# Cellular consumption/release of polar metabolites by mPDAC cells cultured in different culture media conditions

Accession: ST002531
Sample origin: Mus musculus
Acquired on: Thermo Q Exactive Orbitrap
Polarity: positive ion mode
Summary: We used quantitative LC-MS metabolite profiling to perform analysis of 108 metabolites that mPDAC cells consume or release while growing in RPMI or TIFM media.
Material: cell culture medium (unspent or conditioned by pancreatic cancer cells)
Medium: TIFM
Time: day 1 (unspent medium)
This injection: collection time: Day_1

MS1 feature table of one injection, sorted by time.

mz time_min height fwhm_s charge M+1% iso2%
209.114 7.41 1.6e5 10 - - -
136.043 7.41 1.1e5 60 - - -
302.276 7.41 9.4e4 16 - - -
151.036 7.41 7.2e4 22 - - -
175.108 7.41 6.5e4 30 - - -
335.049 7.41 5.5e4 8 - - -
226.083 7.41 5.3e4 11 - - -
161.093 7.41 4.7e4 8 - - -
90.055 7.41 4.6e4 25 - - -
243.135 7.41 4.5e4 13 - - -
145.098 7.43 1.7e5 67 - - -
179.049 7.43 1.1e5 10 - - -
302.148 7.43 9.3e4 32 - - -
106.075 7.43 6.0e4 22 - - -
119.084 7.43 5.8e4 7 - - -
238.156 7.43 5.0e4 12 - - -
234.088 7.43 4.6e4 6 - - -
92.071 7.43 4.3e4 7 - - -
164.137 7.43 3.9e4 11 - - -
161.074 7.45 2.8e5 7 - - -
179.056 7.45 1.7e5 13 - - -
180.077 7.45 1.1e5 7 - - -
228.099 7.45 8.9e4 12 - - -
159.522 7.45 8.9e4 10 - - -
167.013 7.45 7.1e4 14 - - -
260.137 7.45 6.2e4 8 - - -
283.166 7.45 4.5e4 12 - - -
152.057 7.45 4.2e4 7 - - -
200.055 7.45 3.8e4 16 - - -
157.074 7.47 8.9e5 16 - - -
152.102 7.47 2.8e5 10 - - -
140.048 7.47 1.1e5 8 - - -
223.150 7.47 9.8e4 16 - - -
121.040 7.47 9.3e4 7 - - -
144.928 7.47 6.4e4 29 - - -
156.071 7.47 5.5e4 5 - - -
275.278 7.47 3.8e4 12 - - -
184.072 7.49 6.9e5 11 1 8 -
261.122 7.49 3.9e5 42 1 13 -
156.077 7.49 2.8e5 38 - - -
301.172 7.49 1.2e5 20 - - -
316.191 7.49 1.1e5 19 - - -
134.091 7.49 7.6e4 11 - - -
298.177 7.49 5.7e4 16 - - -
638.073 7.49 4.7e4 5 - - -
192.160 7.49 4.3e4 11 - - -
104.067 7.51 1.0e5 5 - - -
181.100 7.51 6.7e4 10 - - -
162.077 7.53 1.1e5 20 - - -
120.066 7.53 9.4e4 29 - - -
140.082 7.53 3.9e4 11 - - -
280.166 7.55 2.6e5 60 - - -
137.083 7.55 1.4e5 29 - - -
283.073 7.57 1.8e5 13 - - -
424.004 7.57 1.0e5 8 - - -
340.349 7.57 8.0e4 34 - - -
107.673 7.57 6.4e4 7 - - -
257.223 7.57 5.7e4 11 - - -
168.947 7.57 5.6e4 18 - - -
234.134 7.57 4.8e4 8 - - -
103.956 7.57 4.7e4 8 - - -
380.338 7.57 4.7e4 13 - - -
157.061 7.57 4.7e4 13 - - -
118.082 7.59 5.9e5 7 - - -
243.080 7.59 2.8e5 12 - - -
130.091 7.59 2.6e5 12 - - -
247.149 7.59 1.7e5 12 - - -
130.080 7.59 1.3e5 14 - - -
438.380 7.59 9.3e4 25 - - -
346.195 7.59 8.9e4 12 - - -
390.170 7.59 8.0e4 6 - - -
198.124 7.59 7.0e4 14 - - -
267.163 7.59 6.3e4 5 - - -
444.895 7.59 5.3e4 30 - - -
195.135 7.61 2.0e5 20 - - -
261.145 7.61 9.2e4 22 - - -
286.153 7.61 7.6e4 11 - - -
190.050 7.61 7.1e4 8 - - -
135.103 7.61 6.2e4 11 - - -
341.049 7.61 5.9e4 26 - - -
468.391 7.61 5.3e4 7 - - -
228.233 7.61 5.2e4 11 - - -
106.972 7.61 4.4e4 8 - - -
264.156 7.63 5.7e5 11 - - -
159.523 7.63 1.5e5 7 - - -
378.170 7.63 1.4e5 10 - - -
226.108 7.63 9.3e4 25 - - -
616.176 7.63 8.7e4 20 - - -
335.022 7.63 8.7e4 8 - - -
168.124 7.63 7.9e4 49 - - -
232.191 7.63 6.5e4 11 - - -
75.114 7.63 6.1e4 12 - - -
125.108 7.63 6.0e4 28 - - -
205.905 7.63 5.5e4 12 - - -
328.219 7.63 5.4e4 17 - - -
236.129 7.63 4.9e4 11 - - -
154.087 7.63 4.6e4 12 - - -
118.074 7.65 5.0e5 5 - - -
84.081 7.65 3.7e5 14 - - -
118.053 7.65 1.3e5 10 - - -
164.130 7.65 1.3e5 13 - - -
178.108 7.65 1.2e5 11 - - -
753.791 7.65 1.2e5 12 - - -
865.319 7.65 1.0e5 11 - - -
177.116 7.65 1.0e5 17 - - -
368.219 7.65 1.0e5 16 - - -
182.132 7.65 9.2e4 8 - - -
401.888 7.65 8.6e4 29 - - -
180.102 7.65 7.4e4 53 - - -
237.908 7.65 5.1e4 17 - - -
104.427 7.65 4.9e4 10 - - -
235.081 7.65 4.6e4 8 - - -
170.093 7.67 6.3e5 13 - - -
118.098 7.67 4.8e5 7 - - -
130.082 7.67 3.6e5 13 - - -
118.101 7.67 2.7e5 10 - - -
265.102 7.67 2.1e5 16 - - -
131.084 7.67 2.0e5 11 - - -
196.064 7.67 1.9e5 18 - - -
118.072 7.67 1.6e5 13 - - -
130.100 7.67 1.5e5 7 - - -
236.145 7.67 1.4e5 20 - - -
360.199 7.67 1.2e5 12 - - -
411.286 7.67 1.1e5 14 - - -
202.043 7.67 9.4e4 18 - - -
196.081 7.67 7.8e4 17 - - -
151.097 7.67 7.6e4 25 - - -
224.270 7.67 6.0e4 7 - - -
109.809 7.67 5.3e4 14 - - -
119.329 7.67 5.3e4 12 - - -
173.093 7.67 5.2e4 40 - - -
107.608 7.67 5.1e4 13 - - -
276.145 7.67 5.0e4 20 - - -
82.646 7.67 4.9e4 10 - - -
90.043 7.67 4.3e4 11 - - -
272.151 7.67 3.9e4 7 - - -
356.219 7.68 6.3e5 14 - - -
158.154 7.68 5.3e5 38 - - -
455.422 7.68 2.4e5 11 1 38 -
193.134 7.68 2.3e5 91 - - -
341.175 7.68 2.2e5 11 - - -
315.159 7.68 1.9e5 14 - - -
104.074 7.68 1.8e5 10 - - -
130.093 7.68 1.7e5 11 - - -
162.051 7.68 1.7e5 12 - - -
122.100 7.68 1.6e5 12 - - -
638.089 7.68 1.4e5 13 - - -
166.073 7.68 1.3e5 12 - - -
168.069 7.68 1.2e5 8 - - -
254.125 7.68 1.2e5 12 - - -
117.066 7.68 1.1e5 12 - - -
228.124 7.68 9.9e4 22 - - -
174.113 7.68 7.4e4 20 - - -
392.288 7.68 7.0e4 52 - - -
94.785 7.68 5.5e4 8 - - -
506.438 7.68 5.1e4 14 - - -
264.964 7.68 5.0e4 17 - - -
133.062 7.68 4.7e4 8 - - -
201.665 7.68 4.6e4 8 - - -
384.580 7.68 4.6e4 11 - - -
144.102 7.70 5.4e5 19 1 9 -
329.175 7.70 5.3e5 11 1 14 -
99.056 7.70 4.6e5 137 - - -
76.094 7.70 2.9e5 11 - - -
250.115 7.70 2.4e5 12 - - -
204.107 7.70 1.5e5 11 - - -
155.107 7.70 1.2e5 17 - - -
243.120 7.70 1.0e5 12 - - -
288.192 7.70 9.2e4 46 - - -
508.364 7.70 7.5e4 14 - - -
159.579 7.70 7.3e4 24 - - -
301.112 7.70 7.3e4 13 - - -
253.123 7.70 6.2e4 10 - - -
216.124 7.70 6.2e4 12 - - -
176.129 7.70 6.1e4 6 - - -
134.118 7.70 6.0e4 23 - - -
211.765 7.70 5.5e4 11 - - -
263.128 7.70 5.3e4 8 - - -
108.151 7.70 5.1e4 11 - - -
152.945 7.70 4.8e4 16 - - -
358.235 7.70 4.7e4 10 - - -
237.124 7.70 4.7e4 11 - - -
570.459 7.70 4.5e4 10 - - -
177.124 7.70 4.4e4 28 - - -
553.860 7.72 1.0e5 10 - - -
273.101 7.72 9.7e4 12 - - -
89.079 7.72 9.4e4 17 - - -
662.503 7.72 8.8e4 7 - - -
500.298 7.72 7.0e4 12 - - -
98.821 7.72 6.7e4 8 - - -
96.081 7.72 6.6e4 13 - - -
523.454 7.72 6.2e4 8 - - -
113.108 7.72 5.4e4 11 - - -
357.222 7.74 1.2e5 16 - - -
335.046 7.74 8.9e4 10 - - -
118.123 7.74 6.5e4 12 - - -
105.067 7.74 4.6e4 12 - - -
174.088 7.74 4.5e4 13 - - -
175.023 7.76 2.5e5 12 - - -
300.244 7.76 1.9e5 17 - - -
